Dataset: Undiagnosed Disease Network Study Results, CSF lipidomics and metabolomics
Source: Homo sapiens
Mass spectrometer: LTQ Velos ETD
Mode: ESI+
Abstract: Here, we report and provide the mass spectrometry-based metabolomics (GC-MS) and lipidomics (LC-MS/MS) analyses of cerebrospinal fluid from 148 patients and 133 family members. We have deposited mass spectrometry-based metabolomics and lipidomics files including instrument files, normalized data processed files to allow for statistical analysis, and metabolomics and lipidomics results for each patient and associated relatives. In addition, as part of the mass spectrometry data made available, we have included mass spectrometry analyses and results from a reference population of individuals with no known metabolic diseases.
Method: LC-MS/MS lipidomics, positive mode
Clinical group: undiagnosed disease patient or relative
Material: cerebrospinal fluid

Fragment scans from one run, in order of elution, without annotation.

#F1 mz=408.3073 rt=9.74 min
406.2478 = 254 | 391.2585 = 23 | 390.2567 = 57 | 389.2748 = 14 | 362.2389 = 603 |
334.2266 = 107 | 295.1190 = 12 | 294.0923 = 53 | 268.1388 = 16 | 267.0865 = 98 |
266.1183 = 792 | 250.1282 = 1000 | 249.0996 = 310 | 248.1009 = 112 | 222.1324 = 210 |
221.1040 = 952 | 220.1579 = 182 | 206.0989 = 14

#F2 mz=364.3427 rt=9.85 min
346.2928 = 676 | 345.3080 = 191 | 344.2518 = 27 | 290.2754 = 863 | 289.2570 = 71 |
273.0551 = 15 | 272.2617 = 1000 | 271.2994 = 232 | 254.2393 = 179 | 253.2636 = 60 |
252.2366 = 14 | 103.0701 = 10

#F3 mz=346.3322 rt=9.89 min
328.2587 = 89 | 327.2823 = 33 | 290.2424 = 217 | 272.2485 = 1000 | 271.2587 = 208 |
254.2286 = 428 | 253.1982 = 87 | 172.1110 = 31 | 158.1726 = 35 | 149.0221 = 66 |
137.0664 = 37 | 136.1020 = 37 | 135.0298 = 90 | 129.0521 = 37 | 123.1172 = 44 |
121.0171 = 117 | 111.0853 = 41 | 109.9992 = 32 | 99.0932 = 34 | 98.1039 = 35 |
97.0745 = 61 | 95.0034 = 51

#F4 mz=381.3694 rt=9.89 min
381.3746 = 305 | 373.0570 = 266 | 363.3295 = 769 | 325.1806 = 441 | 322.8173 = 396 |
275.0072 = 296 | 162.1262 = 290 | 154.8840 = 284 | 123.1170 = 552 | 123.0419 = 392 |
109.1009 = 1000

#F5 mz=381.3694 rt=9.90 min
364.3147 = 274 | 363.3132 = 1000 | 349.3290 = 44 | 346.3231 = 60 | 345.3644 = 126 |
340.8584 = 52 | 335.3021 = 59 | 327.3164 = 48 | 325.2811 = 149 | 323.0660 = 87 |
321.2794 = 197 | 295.9118 = 47 | 293.1466 = 82 | 281.2623 = 47 | 267.0414 = 61 |
239.1815 = 51 | 209.1219 = 51 | 207.1984 = 44 | 193.2466 = 87 | 151.0567 = 56 |
137.0857 = 64 | 109.0850 = 66

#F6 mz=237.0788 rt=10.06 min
220.0051 = 92 | 219.1284 = 1000 | 201.1838 = 217 | 195.1178 = 68 | 191.0515 = 64 |
180.1572 = 39 | 177.0834 = 89 | 174.1105 = 56 | 172.0715 = 27 | 167.1341 = 108 |
166.1477 = 36 | 161.2014 = 120 | 158.9701 = 36 | 148.9321 = 30 | 138.8908 = 37 |
134.9484 = 78 | 113.1306 = 29 | 109.1300 = 32 | 108.0529 = 30 | 105.0900 = 36 |
104.1189 = 265 | 97.1298 = 56

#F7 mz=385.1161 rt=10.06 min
385.1190 = 33 | 329.2090 = 24 | 299.0614 = 159 | 297.0457 = 47 | 281.0510 = 258 |
237.0793 = 48 | 181.0710 = 168 | 167.0556 = 13 | 163.0604 = 1000 | 149.0448 = 107 |
147.0654 = 27 | 146.0924 = 15 | 133.0496 = 12

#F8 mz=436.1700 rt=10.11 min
414.3887 = 28 | 387.1096 = 38 | 335.8842 = 23 | 333.3986 = 28 | 294.0619 = 29 |
292.1962 = 27 | 265.0585 = 25 | 239.0756 = 1000 | 238.0797 = 274 | 237.0792 = 770 |
174.9758 = 24 | 163.0601 = 143

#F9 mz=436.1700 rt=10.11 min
418.9040 = 345 | 416.9934 = 21 | 387.1497 = 1000 | 386.4560 = 72 | 385.3044 = 21 |
313.2692 = 11 | 239.0945 = 181 | 238.1599 = 42 | 237.1232 = 119

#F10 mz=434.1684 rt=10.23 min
367.2598 = 27 | 366.7904 = 28 | 349.2109 = 32 | 335.3059 = 28 | 312.7929 = 26 |
237.0791 = 1000 | 163.0599 = 95 | 128.9077 = 26 | 122.9530 = 26 | 98.9837 = 153

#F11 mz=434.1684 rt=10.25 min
417.2023 = 264 | 416.3806 = 209 | 415.3539 = 59 | 399.1056 = 45 | 392.2729 = 35 |
385.1527 = 1000 | 378.1971 = 24 | 377.2597 = 18 | 375.2683 = 19 | 374.2384 = 28 |
349.2722 = 31 | 324.9362 = 21 | 322.9269 = 45 | 321.1410 = 22 | 318.8480 = 17 |
312.3845 = 18 | 304.2916 = 33 | 237.0254 = 245 | 209.1575 = 18 | 162.1423 = 17 |
138.8543 = 33 | 137.0601 = 18

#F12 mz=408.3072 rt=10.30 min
399.6638 = 57 | 391.2406 = 199 | 390.2390 = 396 | 379.8856 = 74 | 373.2357 = 47 |
372.2442 = 48 | 364.3123 = 44 | 362.2023 = 902 | 348.2047 = 80 | 334.3115 = 120 |
322.7243 = 81 | 321.1762 = 87 | 320.1788 = 58 | 294.9721 = 52 | 294.0413 = 198 |
266.0725 = 672 | 250.0701 = 908 | 249.1749 = 419 | 248.0710 = 98 | 222.1331 = 276 |
221.0844 = 1000 | 220.0403 = 346

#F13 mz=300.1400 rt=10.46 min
283.1985 = 1000 | 282.2328 = 558 | 264.3260 = 60 | 258.3249 = 99 | 256.0056 = 37 |
254.2723 = 60 | 252.0625 = 64 | 243.2128 = 45 | 240.0721 = 268 | 237.0511 = 38 |
217.1913 = 41 | 203.1492 = 68 | 201.1448 = 54 | 193.1159 = 71 | 187.1391 = 41 |
183.0501 = 40 | 168.0207 = 43 | 164.0938 = 58 | 135.0154 = 48 | 133.0858 = 37 |
114.0824 = 50 | 110.9993 = 40

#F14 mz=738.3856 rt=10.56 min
721.4492 = 35 | 720.5177 = 58 | 719.6439 = 34 | 708.5497 = 12 | 703.3657 = 25 |
701.4269 = 20 | 680.4028 = 13 | 679.5463 = 21 | 678.4945 = 23 | 677.5505 = 23 |
664.4079 = 16 | 662.5638 = 12 | 549.3185 = 19 | 548.1521 = 1000 | 531.9124 = 14 |
520.2916 = 49 | 418.3964 = 41 | 417.4650 = 24 | 362.1361 = 18 | 302.1556 = 42 |
229.0804 = 32 | 211.9484 = 12

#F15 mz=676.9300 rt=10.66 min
376.4553 = 299 | 375.4492 = 303 | 358.4449 = 977 | 357.4389 = 1000 | 356.4324 = 24 |
328.8344 = 13

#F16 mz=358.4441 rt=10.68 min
358.4449 = 1000 | 358.3525 = 8 | 358.3121 = 7 | 358.1869 = 6 | 358.1489 = 14 |
357.4392 = 250

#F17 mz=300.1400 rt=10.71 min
283.1871 = 1000 | 282.3213 = 448 | 268.3210 = 136 | 267.2740 = 61 | 259.3188 = 108 |
255.9413 = 35 | 246.0794 = 32 | 237.0288 = 120 | 227.1798 = 40 | 225.0078 = 39 |
217.1184 = 55 | 212.1420 = 72 | 211.1278 = 43 | 204.1148 = 58 | 198.8507 = 50 |
197.9803 = 57 | 186.9184 = 75 | 186.1599 = 93 | 182.2289 = 33 | 167.0469 = 40 |
151.1812 = 39 | 114.1508 = 34

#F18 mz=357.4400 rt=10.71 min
357.4388 = 1000 | 357.3489 = 5 | 357.2982 = 38 | 357.1467 = 228 | 356.4325 = 131 |
356.2913 = 17

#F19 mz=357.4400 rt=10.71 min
340.1967 = 141 | 339.2603 = 1000 | 334.3800 = 79 | 312.3089 = 88 | 301.1687 = 113 |
299.1066 = 75 | 297.1867 = 207 | 296.2174 = 215 | 283.1631 = 327 | 269.1587 = 139 |
265.1730 = 191 | 255.1753 = 79 | 254.2662 = 74 | 247.2093 = 273 | 244.9307 = 90 |
239.1175 = 135 | 229.1190 = 125 | 223.2481 = 77 | 209.0076 = 440 | 197.1482 = 112 |
155.1101 = 146 | 137.0140 = 91

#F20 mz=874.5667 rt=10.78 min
865.1509 = 568 | 857.6494 = 795 | 856.5942 = 965 | 855.6922 = 508 | 842.4415 = 297 |
831.6446 = 335 | 830.4142 = 216 | 817.3733 = 356 | 816.5312 = 791 | 814.4901 = 311 |
800.5854 = 364 | 789.9504 = 335 | 789.1912 = 1000 | 776.6462 = 344 | 738.3199 = 207 |
732.2348 = 222 | 679.6024 = 214 | 589.3614 = 213 | 556.3572 = 222 | 533.5615 = 234 |
510.1704 = 222 | 493.2773 = 250

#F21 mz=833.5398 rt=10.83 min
770.5089 = 323 | 758.3751 = 12 | 552.3422 = 345 | 524.2770 = 22 | 514.2849 = 13 |
496.2707 = 11 | 488.2320 = 11 | 468.2128 = 33 | 457.9928 = 12 | 443.0964 = 10 |
380.1806 = 19 | 362.1696 = 130 | 360.3112 = 11 | 344.1605 = 26 | 334.1755 = 107 |
253.9232 = 10 | 233.1537 = 21 | 219.1740 = 1000 | 203.1427 = 23 | 164.9211 = 12 |
163.1116 = 251 | 149.0959 = 12

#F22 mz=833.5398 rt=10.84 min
816.4344 = 57 | 815.3448 = 17 | 798.4357 = 39 | 770.4220 = 324 | 760.3674 = 333 |
759.6406 = 61 | 742.4672 = 76 | 741.7856 = 21 | 705.0117 = 31 | 704.2583 = 1000 |
703.0385 = 24 | 686.3165 = 214 | 685.5055 = 26 | 648.2789 = 105 | 630.2909 = 17 |
598.2224 = 48 | 592.2268 = 21 | 552.2756 = 126 | 542.1880 = 68 | 524.1649 = 29 |
486.1328 = 31 | 219.1590 = 102

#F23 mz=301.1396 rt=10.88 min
284.1190 = 132 | 283.1973 = 163 | 269.1473 = 23 | 265.2008 = 16 | 259.0875 = 31 |
257.1183 = 29 | 255.8785 = 17 | 245.0831 = 97 | 244.2094 = 20 | 240.2058 = 1000 |
239.1358 = 41 | 213.0872 = 51 | 204.9796 = 35 | 203.1467 = 27 | 197.1424 = 48 |
173.1165 = 63 | 163.0696 = 17 | 146.9306 = 16 | 97.1351 = 18

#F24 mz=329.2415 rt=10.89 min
312.3624 = 602 | 311.2715 = 1000 | 310.3074 = 58 | 293.2216 = 50 | 283.2501 = 75 |
269.2067 = 57 | 268.2587 = 211 | 255.1072 = 139 | 252.9447 = 79 | 251.2586 = 39 |
241.1410 = 43 | 239.1705 = 43 | 213.1682 = 36 | 197.1065 = 60 | 189.0854 = 35 |
187.2158 = 39 | 186.0162 = 85 | 183.0373 = 58 | 138.0146 = 37 | 136.9525 = 104 |
125.1213 = 34 | 123.1085 = 35

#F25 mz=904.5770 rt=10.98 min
887.5934 = 1000 | 886.7929 = 154 | 881.2289 = 34 | 874.3594 = 53 | 870.5970 = 36 |
856.5088 = 350 | 847.3763 = 38 | 843.9200 = 58 | 819.9796 = 67 | 819.1132 = 114 |
817.1235 = 33 | 800.4153 = 426 | 799.4338 = 95 | 785.3716 = 34 | 782.6954 = 60 |
770.3929 = 51 | 753.5864 = 37 | 734.6444 = 44 | 524.2493 = 56 | 441.2858 = 39 |
385.4363 = 82 | 341.3526 = 115

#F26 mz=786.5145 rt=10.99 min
769.5270 = 589 | 768.5120 = 1000 | 767.6677 = 473 | 750.2630 = 190 | 730.2586 = 531 |
729.3945 = 786 | 728.3922 = 476 | 726.5826 = 467 | 718.9089 = 193 | 705.3695 = 636 |
704.6931 = 373 | 701.8304 = 304 | 701.1105 = 500 | 681.6573 = 231 | 665.2151 = 201 |
568.2423 = 909 | 502.5269 = 206 | 501.7795 = 667 | 481.1856 = 195 | 468.1750 = 290 |
350.1609 = 289 | 311.3656 = 183

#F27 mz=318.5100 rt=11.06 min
315.7464 = 64 | 301.0858 = 86 | 267.2668 = 47 | 254.2889 = 167 | 198.1931 = 60 |
186.2076 = 56 | 182.2297 = 42 | 159.1809 = 89 | 143.1712 = 113 | 141.0052 = 50 |
140.1329 = 133 | 127.0853 = 523 | 124.1306 = 72 | 122.1430 = 81 | 121.1562 = 55 |
112.0355 = 117 | 111.1174 = 1000 | 110.0926 = 186 | 105.1028 = 134 | 95.0843 = 717 |
91.9378 = 48 | 78.0436 = 115

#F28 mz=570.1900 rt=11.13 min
553.3567 = 175 | 552.5178 = 93 | 551.7597 = 15 | 538.5971 = 15 | 535.2004 = 32 |
526.2574 = 15 | 520.9921 = 1000 | 519.7157 = 50 | 511.1352 = 12 | 510.1441 = 18 |
508.1328 = 14 | 504.9597 = 30 | 485.1159 = 14 | 447.1456 = 12 | 437.1942 = 12 |
373.0004 = 253 | 371.9786 = 61 | 371.1019 = 160 | 369.1640 = 11 | 357.0840 = 18 |
272.2224 = 11 | 162.9717 = 20

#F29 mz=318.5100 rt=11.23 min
301.1953 = 109 | 300.3622 = 290 | 255.7322 = 256 | 240.7772 = 80 | 209.0680 = 81 |
206.8595 = 102 | 204.0787 = 132 | 202.1944 = 124 | 150.1337 = 77 | 137.1130 = 127 |
134.1085 = 164 | 127.1140 = 511 | 124.0907 = 110 | 122.1254 = 81 | 112.0969 = 235 |
111.0090 = 1000 | 110.0914 = 140 | 108.0303 = 273 | 106.1332 = 83 | 96.1133 = 166 |
95.0727 = 893 | 94.1328 = 135

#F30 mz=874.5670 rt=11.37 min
857.5137 = 563 | 856.6879 = 545 | 855.9641 = 183 | 839.0639 = 136 | 838.2785 = 138 |
828.6180 = 91 | 816.3550 = 329 | 801.3835 = 193 | 800.3671 = 1000 | 790.2115 = 170 |
789.2593 = 928 | 770.5587 = 435 | 744.2217 = 124 | 742.4548 = 104 | 655.9786 = 108 |
630.1914 = 226 | 552.3531 = 458 | 524.1906 = 757 | 508.3719 = 116 | 467.8623 = 339 |
219.1796 = 212 | 217.1325 = 108

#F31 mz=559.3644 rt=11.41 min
516.9116 = 25 | 503.2130 = 1000 | 454.9009 = 27 | 447.1566 = 34 | 361.7603 = 29 |
353.9158 = 22 | 264.7308 = 27 | 225.8293 = 27 | 137.1390 = 28

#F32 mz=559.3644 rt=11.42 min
551.1177 = 23 | 550.1129 = 59 | 542.3848 = 57 | 541.3525 = 167 | 540.4506 = 31 |
513.1848 = 27 | 503.9444 = 44 | 503.1583 = 1000 | 501.2856 = 46 | 499.2216 = 46 |
496.0497 = 18 | 485.2929 = 23 | 474.9710 = 26 | 474.0374 = 61 | 447.0898 = 39 |
374.3461 = 27 | 373.3877 = 29 | 371.2410 = 14 | 345.1300 = 17 | 333.1038 = 18 |
277.2085 = 22 | 255.1258 = 20

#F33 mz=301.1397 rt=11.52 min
301.1376 = 1000 | 283.1835 = 74 | 273.3122 = 13 | 255.2665 = 56 | 245.0981 = 51 |
241.1962 = 31 | 240.2255 = 640 | 227.2021 = 53 | 225.1885 = 8 | 216.8718 = 16 |
211.1301 = 16 | 203.0198 = 30 | 198.9909 = 16 | 197.1049 = 33 | 191.2135 = 23 |
189.0633 = 24 | 173.1423 = 10 | 171.1225 = 27 | 169.1413 = 10 | 158.9574 = 23 |
157.1312 = 8 | 155.0124 = 12

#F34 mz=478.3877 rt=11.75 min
462.2979 = 46 | 461.2787 = 266 | 460.4088 = 378 | 446.3790 = 54 | 443.2973 = 63 |
442.3791 = 37 | 421.2822 = 34 | 420.2881 = 60 | 419.2689 = 163 | 418.4333 = 76 |
416.4056 = 42 | 415.2524 = 62 | 405.2062 = 1000 | 404.2920 = 99 | 392.9848 = 41 |
391.3256 = 192 | 390.4386 = 47 | 357.0976 = 44 | 341.4067 = 34 | 320.3230 = 32 |
212.9757 = 290 | 212.2246 = 65

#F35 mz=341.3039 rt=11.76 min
341.3076 = 670 | 323.3454 = 41 | 285.2650 = 1000 | 267.2387 = 494 | 193.1895 = 39 |
179.2305 = 32 | 165.0935 = 47 | 153.0942 = 41 | 151.1072 = 61 | 139.1238 = 23 |
137.0541 = 150 | 125.0843 = 51 | 123.0384 = 235 | 111.0635 = 165 | 109.0600 = 223 |
103.0521 = 27 | 99.0836 = 22 | 97.0571 = 360 | 95.0724 = 350 | 85.1022 = 80 |
83.0950 = 125 | 81.0761 = 212

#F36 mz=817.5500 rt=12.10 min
800.4839 = 91 | 799.4904 = 32 | 732.9967 = 13 | 732.1578 = 23 | 688.3075 = 136 |
687.6194 = 48 | 683.3773 = 64 | 633.1560 = 14 | 632.1528 = 944 | 630.8251 = 36 |
576.1557 = 1000 | 574.6426 = 15 | 538.3089 = 17 | 219.0801 = 91

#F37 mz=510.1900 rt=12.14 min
313.0959 = 32 | 311.0992 = 18 | 239.0757 = 780 | 238.0795 = 353 | 237.0792 = 1000 |
163.0605 = 17

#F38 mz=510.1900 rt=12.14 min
493.2198 = 14 | 461.0178 = 1000 | 459.1216 = 14 | 313.1415 = 23 | 239.0396 = 155 |
238.0421 = 69 | 237.0405 = 149

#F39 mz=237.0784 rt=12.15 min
220.1580 = 59 | 219.1675 = 1000 | 209.1386 = 102 | 206.9916 = 50 | 201.2265 = 169 |
195.2261 = 50 | 193.1183 = 26 | 180.1766 = 27 | 179.1619 = 156 | 176.1411 = 36 |
165.1525 = 50 | 161.1690 = 35 | 160.1690 = 30 | 159.2017 = 42 | 141.0796 = 35 |
137.1102 = 38 | 125.1187 = 35 | 123.0703 = 52 | 113.0952 = 57 | 109.1207 = 92 |
105.0539 = 91 | 104.0104 = 284

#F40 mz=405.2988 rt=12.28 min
388.3585 = 22 | 387.3295 = 178 | 386.2231 = 19 | 347.1595 = 18 | 345.3893 = 31 |
319.3972 = 19 | 307.2312 = 248 | 293.1757 = 39 | 289.2258 = 491 | 288.2603 = 77 |
279.1951 = 59 | 275.0613 = 216 | 265.1269 = 367 | 263.2353 = 20 | 261.0714 = 191 |
247.0557 = 1000 | 166.8752 = 28 | 148.9637 = 361 | 141.0255 = 614 | 127.1503 = 126 |
99.0527 = 759 | 85.0534 = 402

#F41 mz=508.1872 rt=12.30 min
499.1649 = 17 | 497.3179 = 14 | 491.3310 = 50 | 490.4024 = 135 | 489.4993 = 69 |
472.4276 = 18 | 471.3940 = 17 | 466.2133 = 18 | 459.1036 = 1000 | 450.3178 = 19 |
449.3714 = 26 | 448.3163 = 40 | 447.3346 = 25 | 423.0636 = 28 | 420.3496 = 14 |
419.3339 = 16 | 418.2975 = 28 | 385.2713 = 14 | 371.2071 = 30 | 311.1926 = 35 |
283.2229 = 31 | 237.0336 = 361

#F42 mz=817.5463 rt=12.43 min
800.4384 = 203 | 799.5583 = 64 | 798.8732 = 16 | 787.6554 = 14 | 759.1910 = 25 |
757.5698 = 48 | 754.0768 = 14 | 744.1913 = 367 | 732.8729 = 39 | 732.0955 = 64 |
719.2886 = 18 | 695.9465 = 13 | 689.1224 = 18 | 688.2369 = 1000 | 686.9660 = 49 |
632.1751 = 200 | 599.3809 = 14 | 576.0366 = 96 | 565.1649 = 14 | 503.3461 = 15 |
413.2279 = 24 | 219.0359 = 24

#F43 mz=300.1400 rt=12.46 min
283.1933 = 1000 | 282.3402 = 919 | 265.2323 = 142 | 259.1140 = 342 | 254.2715 = 144 |
242.1557 = 285 | 240.1913 = 74 | 236.1436 = 104 | 225.1561 = 76 | 218.1402 = 120 |
212.2374 = 95 | 205.2425 = 54 | 203.1639 = 86 | 202.2020 = 57 | 200.1166 = 79 |
198.9864 = 346 | 189.1903 = 121 | 181.0001 = 140 | 178.0618 = 105 | 175.0838 = 185 |
165.1173 = 120 | 97.1263 = 148

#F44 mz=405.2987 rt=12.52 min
388.1917 = 15 | 387.3115 = 90 | 369.2682 = 11 | 363.2972 = 10 | 345.0426 = 16 |
331.2811 = 12 | 321.1676 = 14 | 307.1021 = 143 | 289.0916 = 718 | 287.2059 = 31 |
279.2085 = 10 | 275.0578 = 84 | 265.1251 = 88 | 261.0486 = 97 | 247.0037 = 1000 |
148.9228 = 426 | 141.0971 = 656 | 127.0768 = 64 | 112.9953 = 66 | 99.0178 = 672 |
85.0545 = 276

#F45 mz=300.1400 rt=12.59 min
283.2725 = 1000 | 282.2971 = 403 | 276.0109 = 53 | 265.2604 = 71 | 258.1901 = 89 |
254.2939 = 118 | 240.9428 = 54 | 240.0091 = 107 | 227.0109 = 69 | 211.1320 = 59 |
210.2525 = 93 | 205.0865 = 83 | 200.0931 = 369 | 199.1915 = 199 | 197.1183 = 84 |
183.0811 = 46 | 182.1836 = 51 | 166.1970 = 219 | 163.1512 = 80 | 123.1250 = 50 |
122.0794 = 48 | 98.1367 = 80

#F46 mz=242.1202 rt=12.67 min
225.1689 = 289 | 224.0705 = 1000 | 223.1282 = 84 | 214.1221 = 147 | 212.1742 = 59 |
206.0724 = 141 | 200.1755 = 144 | 196.1385 = 145 | 186.0869 = 74 | 184.1647 = 58 |
183.1230 = 109 | 182.1233 = 348 | 172.1815 = 136 | 169.1943 = 250 | 159.1403 = 143 |
140.0212 = 76 | 139.1413 = 69 | 123.0225 = 72 | 121.0127 = 118 | 116.0828 = 78 |
111.9626 = 136 | 81.0390 = 101

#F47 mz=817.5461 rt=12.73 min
800.5375 = 158 | 799.8287 = 60 | 799.0693 = 20 | 759.5181 = 13 | 757.4391 = 12 |
746.1167 = 11 | 745.0513 = 14 | 744.2788 = 491 | 742.5884 = 17 | 733.0500 = 15 |
688.2857 = 1000 | 686.7010 = 32 | 632.2617 = 111 | 576.2524 = 74 | 526.3112 = 71 |
470.2301 = 14 | 219.0997 = 118

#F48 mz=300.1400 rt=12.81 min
284.1029 = 159 | 283.0992 = 967 | 282.1491 = 1000 | 272.1906 = 156 | 265.3119 = 145 |
257.1606 = 189 | 255.2084 = 217 | 254.0425 = 78 | 242.1389 = 164 | 241.0028 = 88 |
240.1767 = 117 | 239.1085 = 163 | 237.0293 = 72 | 226.1119 = 213 | 214.8720 = 328 |
211.1150 = 109 | 198.9865 = 96 | 180.9786 = 300 | 155.1140 = 140 | 138.9931 = 212 |
121.1050 = 170 | 109.1018 = 74

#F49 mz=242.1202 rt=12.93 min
239.0384 = 45 | 225.1520 = 434 | 224.1624 = 1000 | 223.2788 = 58 | 222.1672 = 52 |
214.0229 = 52 | 207.0783 = 62 | 206.0629 = 86 | 200.9714 = 92 | 200.1122 = 321 |
181.9227 = 315 | 169.0515 = 102 | 154.0699 = 35 | 152.1591 = 51 | 151.1137 = 62 |
140.0166 = 75 | 134.1427 = 51 | 116.0081 = 36 | 114.0236 = 81 | 99.0605 = 44 |
98.0495 = 33 | 87.0825 = 107

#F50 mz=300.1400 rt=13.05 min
283.1812 = 1000 | 282.2412 = 777 | 272.9199 = 38 | 272.2671 = 52 | 259.2664 = 41 |
255.1291 = 36 | 243.1223 = 48 | 242.0161 = 59 | 240.8619 = 28 | 240.1751 = 239 |
226.0272 = 72 | 217.9645 = 57 | 213.1246 = 41 | 212.1254 = 117 | 183.1319 = 30 |
170.2216 = 54 | 168.0621 = 130 | 159.0653 = 41 | 153.1451 = 26 | 145.0164 = 24 |
112.9564 = 29 | 112.1011 = 35

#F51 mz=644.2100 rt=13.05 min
612.9240 = 330 | 607.6755 = 314 | 599.2702 = 339 | 583.4158 = 306 | 472.7532 = 302 |
421.9113 = 337 | 357.0666 = 1000 | 356.0706 = 444 | 336.3174 = 436 | 315.3656 = 368 |
277.2468 = 308 | 239.0723 = 470 | 237.0775 = 625 | 208.9420 = 293 | 179.9767 = 278 |
175.7830 = 327 | 149.1815 = 333 | 133.0861 = 560 | 104.8959 = 290 | 96.9103 = 304 |
96.8705 = 294

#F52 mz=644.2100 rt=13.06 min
627.3875 = 132 | 626.3995 = 70 | 609.1880 = 152 | 594.9519 = 1000 | 592.7960 = 30 |
583.8859 = 36 | 578.9895 = 78 | 558.8150 = 45 | 508.2018 = 23 | 459.2127 = 47 |
447.1451 = 196 | 446.1538 = 44 | 445.0464 = 47 | 373.0998 = 260 | 372.0294 = 99 |
371.0368 = 147 | 357.0325 = 210 | 356.0321 = 94 | 355.0107 = 100 | 225.0654 = 31 |
224.1788 = 23 | 222.9614 = 64

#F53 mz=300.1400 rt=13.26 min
283.8923 = 105 | 283.2223 = 1000 | 282.1308 = 648 | 270.0460 = 73 | 267.1849 = 84 |
265.1758 = 90 | 259.9813 = 126 | 259.0251 = 127 | 258.1241 = 78 | 242.0222 = 217 |
240.2243 = 345 | 237.1018 = 64 | 232.1763 = 59 | 225.1502 = 159 | 222.7718 = 64 |
216.2245 = 78 | 214.2642 = 82 | 178.1018 = 60 | 168.1921 = 179 | 163.1168 = 62 |
155.0123 = 95 | 114.0591 = 70

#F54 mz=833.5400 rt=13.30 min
816.4216 = 1000 | 815.4849 = 624 | 797.0465 = 181 | 789.6058 = 208 | 775.6354 = 236 |
773.9029 = 238 | 773.0060 = 211 | 760.4435 = 617 | 748.8360 = 403 | 747.9333 = 448 |
704.4586 = 417 | 685.8811 = 183 | 648.3132 = 836 | 598.3628 = 198 | 592.2874 = 337 |
577.4524 = 173 | 533.3670 = 247 | 442.2770 = 198 | 356.0441 = 395 | 355.0540 = 378 |
281.0937 = 225 | 218.9944 = 184

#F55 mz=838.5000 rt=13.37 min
821.5141 = 30 | 820.5042 = 130 | 810.4703 = 58 | 805.4545 = 230 | 792.3595 = 52 |
782.4628 = 192 | 781.3981 = 59 | 764.3852 = 133 | 763.3692 = 61 | 753.2564 = 30 |
724.3862 = 31 | 620.3003 = 257 | 602.2601 = 82 | 601.2985 = 1000 | 600.3251 = 499 |
588.3534 = 154 | 561.2269 = 798 | 402.1191 = 51 | 382.0864 = 251 | 370.1863 = 80 |
270.1382 = 101 | 241.1232 = 67

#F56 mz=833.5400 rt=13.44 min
816.4639 = 1000 | 815.4796 = 799 | 798.4920 = 166 | 797.4465 = 223 | 775.5565 = 237 |
773.6823 = 383 | 772.2989 = 164 | 760.4052 = 252 | 759.6597 = 308 | 752.2507 = 306 |
748.9872 = 789 | 748.2277 = 416 | 745.4516 = 234 | 704.2843 = 647 | 697.5065 = 203 |
648.4797 = 456 | 589.7544 = 183 | 545.8278 = 165 | 356.1125 = 644 | 355.1027 = 686 |
281.1324 = 169 | 267.1574 = 194

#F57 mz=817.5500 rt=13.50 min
800.5472 = 193 | 799.6212 = 68 | 798.9424 = 19 | 759.3072 = 21 | 757.5319 = 26 |
744.2816 = 267 | 732.3147 = 39 | 688.2750 = 365 | 632.3300 = 56 | 599.3743 = 15 |
591.3143 = 25 | 576.2134 = 15 | 575.2908 = 64 | 557.4170 = 333 | 547.2053 = 17 |
535.4071 = 367 | 526.2093 = 42 | 341.2379 = 12 | 282.9361 = 1000 | 265.0005 = 38 |
219.1307 = 64 | 203.0478 = 26

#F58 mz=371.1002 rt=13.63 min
355.0696 = 884 | 339.0386 = 48 | 299.0610 = 59 | 285.0095 = 1000 | 281.0512 = 108 |
268.9780 = 38 | 266.9988 = 610 | 167.0541 = 12 | 149.0448 = 50 | 91.0570 = 13

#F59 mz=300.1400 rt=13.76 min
300.1375 = 1000 | 286.1801 = 19 | 284.9627 = 29 | 283.1908 = 234 | 282.1089 = 204 |
270.0150 = 23 | 269.2300 = 34 | 254.2279 = 36 | 245.1380 = 73 | 242.0340 = 60 |
240.2454 = 46 | 215.1995 = 27 | 209.9606 = 56 | 198.1700 = 39 | 194.2339 = 33 |
147.1895 = 23 | 129.0013 = 26 | 125.0839 = 24 | 112.9734 = 44 | 105.9573 = 37 |
99.0833 = 41 | 88.0931 = 37

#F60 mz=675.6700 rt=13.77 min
672.0091 = 35 | 608.4807 = 38 | 605.9282 = 36 | 603.5580 = 32 | 451.8786 = 33 |
435.1956 = 30 | 394.3092 = 30 | 338.3416 = 1000 | 321.3151 = 294 | 305.7270 = 32 |
303.3042 = 151 | 291.8237 = 31 | 282.2777 = 42 | 212.1950 = 37 | 194.1052 = 33 |
177.8904 = 32 | 149.1327 = 38 | 135.1169 = 54 | 114.0913 = 35 | 111.8963 = 29 |
109.1006 = 41 | 97.1007 = 46
